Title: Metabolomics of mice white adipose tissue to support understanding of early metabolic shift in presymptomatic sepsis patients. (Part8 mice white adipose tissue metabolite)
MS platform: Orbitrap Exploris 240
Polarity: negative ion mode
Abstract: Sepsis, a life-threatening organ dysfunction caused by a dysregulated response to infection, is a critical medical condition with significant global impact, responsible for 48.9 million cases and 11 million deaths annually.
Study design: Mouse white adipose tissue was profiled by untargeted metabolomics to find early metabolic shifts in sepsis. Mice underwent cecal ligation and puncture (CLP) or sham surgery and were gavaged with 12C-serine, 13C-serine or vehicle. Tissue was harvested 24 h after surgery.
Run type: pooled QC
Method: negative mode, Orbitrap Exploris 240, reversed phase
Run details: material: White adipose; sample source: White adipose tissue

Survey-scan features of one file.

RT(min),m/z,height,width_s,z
9.26,421.078,2.1e5,3,-
9.29,441.253,6.2e5,4,1
9.35,100.934,1.4e6,11,-
9.36,485.279,3.7e5,4,1
9.43,293.179,1.8e6,4,1
9.43,529.306,2.7e5,4,1
9.45,325.184,4.7e6,7,1
9.45,393.172,3.1e5,7,1
9.47,68.996,1.3e6,16,-
9.61,68.996,1.2e6,2,-
9.69,100.934,1.6e6,24,-
9.70,68.996,1.1e6,7,-
9.80,68.996,1.2e6,7,-
9.84,100.934,1.3e6,6,-
9.90,68.996,1.2e6,7,-
9.93,100.934,1.6e6,8,-
9.95,337.206,7.5e5,4,1
9.99,606.039,4.6e5,4,1
9.99,596.010,2.4e5,4,1
10.04,339.200,1.9e6,7,1
10.04,68.996,1.3e6,5,-
10.04,328.098,2.4e5,4,1
10.11,68.996,1.2e6,7,-
10.20,100.934,1.5e6,14,-
10.26,381.232,4.2e5,5,1
10.28,68.996,1.1e6,8,-
10.46,425.258,2.9e5,5,1
10.49,68.996,1.1e6,6,-
10.52,135.902,2.5e6,113,1
10.52,100.934,1.8e6,15,-
10.52,125.873,1.5e6,63,-
10.60,100.934,1.3e6,11,-
10.62,68.996,1.1e6,8,-
10.77,100.934,1.5e6,5,-
10.77,68.996,1.1e6,11,-
10.91,68.996,1.2e6,9,-
10.93,100.934,1.6e6,12,-
11.02,135.902,2.5e6,36,-
11.11,68.996,1.2e6,3,-
11.19,100.934,1.6e6,8,-
11.30,68.996,1.2e6,7,-
11.33,100.934,9.2e5,5,-
11.46,68.996,1.1e6,9,-
11.50,68.996,1.2e6,5,-
11.60,100.934,1.5e6,17,-
11.64,68.996,1.1e6,7,-
11.72,68.996,1.2e6,7,-
11.75,100.934,1.4e6,3,-
11.86,135.902,2.4e6,49,-
11.93,100.934,1.7e6,11,-
11.94,68.996,1.1e6,3,-
12.03,68.996,1.1e6,3,-
12.14,68.996,1.1e6,3,-
12.18,68.996,1.1e6,9,-
12.19,100.934,1.6e6,11,-
12.32,68.996,1.1e6,5,-
12.36,100.934,1.6e6,10,-
12.42,68.996,1.1e6,3,-
12.51,100.934,1.7e6,9,-
12.52,125.873,1.5e6,91,-
12.61,68.996,1.1e6,12,-
12.61,100.934,8.9e5,8,-
12.66,68.996,1.1e6,8,-
12.78,68.996,1.1e6,5,-
12.97,68.996,1.1e6,3,-
13.02,100.934,1.7e6,29,-
13.02,101.934,2.0e5,34,-
13.19,100.934,1.8e6,7,-
13.24,100.934,1.0e6,7,-
13.35,123.902,2.3e5,284,-
13.44,68.996,1.1e6,20,-
13.53,100.934,1.8e6,16,-
13.56,68.996,1.1e6,7,-
13.69,123.902,2.3e5,38,-
13.83,68.996,1.1e6,9,-
14.01,68.996,1.1e6,8,-
14.02,100.934,1.9e6,19,-
14.19,100.934,2.2e6,11,-
14.20,145.931,2.7e6,340,-
14.20,68.996,1.1e6,3,-
14.41,474.193,2.9e5,14,1
14.43,412.192,8.7e5,12,1
14.43,425.170,2.1e5,13,1
14.43,464.164,2.1e5,13,1
14.43,383.190,2.1e5,7,1
14.44,68.996,1.4e6,16,-
14.52,68.996,1.4e6,5,-
14.54,145.931,2.6e6,16,-
14.88,68.996,1.2e6,19,-
